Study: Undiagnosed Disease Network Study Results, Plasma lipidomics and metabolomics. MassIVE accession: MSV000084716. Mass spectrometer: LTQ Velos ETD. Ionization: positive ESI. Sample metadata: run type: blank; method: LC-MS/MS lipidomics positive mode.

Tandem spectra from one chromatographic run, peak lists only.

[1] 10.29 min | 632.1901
223.066 (26) / 225.222 (20) / 357.169 (47) / 358.161 (20) / 371.160 (14) / 372.164 (29) / 373.179 (89) / 374.118 (24) / 375.155 (49) / 430.811 (13) / 447.191 (33) / 449.126 (74) / 597.020 (100) / 613.802 (21)

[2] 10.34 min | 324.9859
137.120 (8) / 139.133 (8) / 151.138 (11) / 237.175 (22) / 252.882 (8) / 265.195 (14) / 266.241 (8) / 267.270 (30) / 279.268 (14) / 283.098 (15) / 293.128 (13) / 297.200 (8) / 306.317 (25) / 307.305 (100)

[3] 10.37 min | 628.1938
206.901 (7) / 223.009 (31) / 225.094 (5) / 297.044 (6) / 355.028 (31) / 370.997 (100) / 388.861 (6) / 444.999 (45) / 593.017 (36) / 610.473 (10) / 611.481 (4)

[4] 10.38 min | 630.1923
222.965 (40) / 224.027 (10) / 225.176 (10) / 355.109 (34) / 357.208 (26) / 370.979 (46) / 372.132 (41) / 373.048 (100) / 445.207 (11) / 447.137 (31) / 545.328 (16) / 593.786 (10) / 594.922 (43) / 611.751 (12)

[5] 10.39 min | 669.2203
195.026 (19) / 328.754 (19) / 369.162 (20) / 419.294 (21) / 485.292 (19) / 540.733 (19) / 554.446 (19) / 584.008 (56) / 608.237 (20) / 609.042 (32) / 611.421 (44) / 633.061 (20) / 651.485 (100) / 652.342 (33)

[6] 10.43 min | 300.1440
113.046 (13) / 143.919 (4) / 155.088 (4) / 165.081 (10) / 170.085 (7) / 185.080 (4) / 254.177 (18) / 258.252 (7) / 265.152 (10) / 268.255 (8) / 270.129 (4) / 270.762 (6) / 282.303 (100) / 283.268 (51)

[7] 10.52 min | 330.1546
145.144 (9) / 180.918 (4) / 186.157 (30) / 207.095 (100) / 215.218 (4) / 244.984 (7) / 253.232 (5) / 255.977 (8) / 258.113 (6) / 272.290 (14) / 311.297 (3) / 312.348 (18) / 313.177 (23) / 320.933 (3)

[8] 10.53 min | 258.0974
104.142 (6) / 106.024 (3) / 123.071 (4) / 139.840 (5) / 151.105 (11) / 160.094 (6) / 168.196 (5) / 174.113 (9) / 198.105 (15) / 198.994 (11) / 209.125 (4) / 240.123 (36) / 241.174 (100)

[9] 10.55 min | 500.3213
229.192 (6) / 283.010 (6) / 295.047 (7) / 350.852 (11) / 407.099 (7) / 413.158 (7) / 415.091 (58) / 416.159 (8) / 440.140 (8) / 442.176 (21) / 464.136 (9) / 465.169 (9) / 481.715 (7) / 482.989 (100)

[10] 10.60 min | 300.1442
106.089 (5) / 158.021 (8) / 197.102 (14) / 205.231 (6) / 212.049 (8) / 237.261 (12) / 240.173 (20) / 254.191 (8) / 257.863 (18) / 265.102 (5) / 270.251 (6) / 282.197 (72) / 283.228 (100) / 284.166 (5)

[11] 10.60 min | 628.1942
102.091 (52) / 128.018 (22) / 133.086 (73) / 184.170 (45) / 223.792 (20) / 244.154 (100) / 300.835 (41) / 309.930 (18) / 326.229 (37) / 328.831 (26) / 357.153 (24) / 385.270 (44) / 400.661 (19) / 610.413 (39)

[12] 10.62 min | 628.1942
223.080 (34) / 244.071 (25) / 355.085 (45) / 371.050 (100) / 385.279 (26) / 415.317 (48) / 445.112 (40) / 543.086 (43) / 568.239 (23) / 570.125 (34) / 593.131 (40) / 609.732 (53) / 610.439 (62) / 611.383 (92)
